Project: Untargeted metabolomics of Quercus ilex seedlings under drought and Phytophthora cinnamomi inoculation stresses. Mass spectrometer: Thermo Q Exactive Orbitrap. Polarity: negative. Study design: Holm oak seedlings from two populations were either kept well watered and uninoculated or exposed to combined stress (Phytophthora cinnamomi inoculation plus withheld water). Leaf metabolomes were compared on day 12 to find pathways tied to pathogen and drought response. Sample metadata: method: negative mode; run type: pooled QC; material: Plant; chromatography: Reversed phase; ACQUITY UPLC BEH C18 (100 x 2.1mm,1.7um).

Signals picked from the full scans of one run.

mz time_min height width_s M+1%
537.1973 5.20 1.3e6 3 24
625.1406 5.20 1.2e6 7 30
356.9935 5.20 9.3e5 3 -
470.9864 5.20 9.2e5 3 -
445.1347 5.20 6.8e5 5 -
472.9832 5.20 6.0e5 3 -
449.1087 5.20 5.9e5 6 -
521.1769 5.22 3.0e6 6 30
401.1812 5.22 2.2e6 3 19
503.2108 5.22 2.2e6 3 26
465.1034 5.22 1.8e6 4 23
477.0679 5.22 1.6e6 3 -
493.1348 5.22 1.6e6 7 28
441.1610 5.22 1.4e6 3 -
182.0820 5.22 1.0e6 3 -
487.1952 5.22 8.5e5 3 -
417.1401 5.22 7.6e5 5 -
469.1687 5.22 6.6e5 3 -
217.1079 5.22 6.5e5 3 -
285.1342 5.22 5.5e5 3 -
497.1297 5.23 4.6e6 3 25
441.0823 5.23 4.5e6 3 21
611.1224 5.23 1.8e6 3 -
427.1814 5.23 1.7e6 4 -
337.0926 5.23 1.7e6 3 -
555.0744 5.23 1.2e6 3 -
565.1170 5.23 1.2e6 3 -
267.0848 5.23 1.2e6 3 -
317.1026 5.23 8.3e5 3 -
241.8919 5.23 6.5e5 20 -
553.2132 5.24 3.3e6 3 24
451.1241 5.24 1.3e6 4 -
216.9282 5.24 1.0e6 28 -
621.2010 5.24 9.0e5 3 23
371.0380 5.24 8.4e5 3 -
463.1468 5.24 8.0e5 3 -
195.0660 5.24 7.4e5 3 -
535.2026 5.24 7.3e5 4 -
398.0875 5.24 6.1e5 3 -
525.1604 5.24 5.5e5 6 -
401.0273 5.24 5.1e5 3 -
345.1548 5.24 4.9e5 4 -
403.1605 5.26 2.2e6 3 19
445.1691 5.26 1.0e6 5 -
443.0592 5.26 9.7e5 3 -
329.0662 5.26 8.7e5 3 -
301.0353 5.26 8.6e5 4 -
307.1032 5.26 6.6e5 3 -
569.1876 5.26 5.1e5 5 -
499.2395 5.26 4.8e5 4 -
409.1349 5.27 5.2e6 3 18
357.0612 5.27 4.1e6 3 20
471.0542 5.27 2.2e6 3 19
403.0667 5.27 1.6e6 3 19
549.1721 5.27 1.4e6 2 -
371.1343 5.27 1.1e6 3 -
233.0428 5.27 8.4e5 3 -
479.2133 5.27 6.4e5 3 -
425.0490 5.27 5.5e5 3 -
305.1140 5.27 5.5e5 3 -
271.1549 5.27 5.2e5 3 -
441.1611 5.28 3.5e6 3 16
413.1450 5.28 3.4e6 4 21
391.1607 5.28 2.1e6 6 18
259.1660 5.28 2.1e6 3 -
231.0272 5.28 1.2e6 3 -
477.1034 5.28 1.1e6 3 -
434.1172 5.28 1.0e6 8 -
511.2394 5.28 1.0e6 8 35
391.1033 5.28 9.0e5 6 30
617.1124 5.28 8.9e5 3 -
527.1378 5.28 6.3e5 5 -
399.1291 5.28 5.6e5 3 -
339.1556 5.28 5.5e5 5 -
359.1344 5.28 4.9e5 5 -
271.1162 5.30 1.5e6 3 -
361.1402 5.30 1.4e6 3 -
119.0500 5.30 1.3e6 4 -
447.1505 5.30 1.2e6 4 -
495.1508 5.30 1.1e6 4 37
505.0965 5.30 9.2e5 4 -
301.1054 5.30 6.4e5 3 -
393.1554 5.31 2.8e6 5 20
305.1602 5.31 1.1e6 3 -
601.2132 5.31 9.9e5 4 -
585.2184 5.31 7.8e5 5 31
327.1081 5.31 7.2e5 3 -
371.0744 5.31 5.2e5 7 -
415.1244 5.33 4.3e6 3 21
449.1086 5.33 1.6e6 3 -
273.0979 5.33 1.2e6 7 19
465.1763 5.33 9.3e5 3 -
269.1005 5.33 8.9e5 3 -
309.0744 5.33 7.4e5 7 -
469.0517 5.33 6.9e5 3 51
115.0034 5.33 6.4e5 6 -
561.1395 5.33 6.2e5 3 -
723.1711 5.33 5.7e5 4 -
459.1496 5.33 5.3e5 7 -
495.1872 5.33 5.2e5 3 -
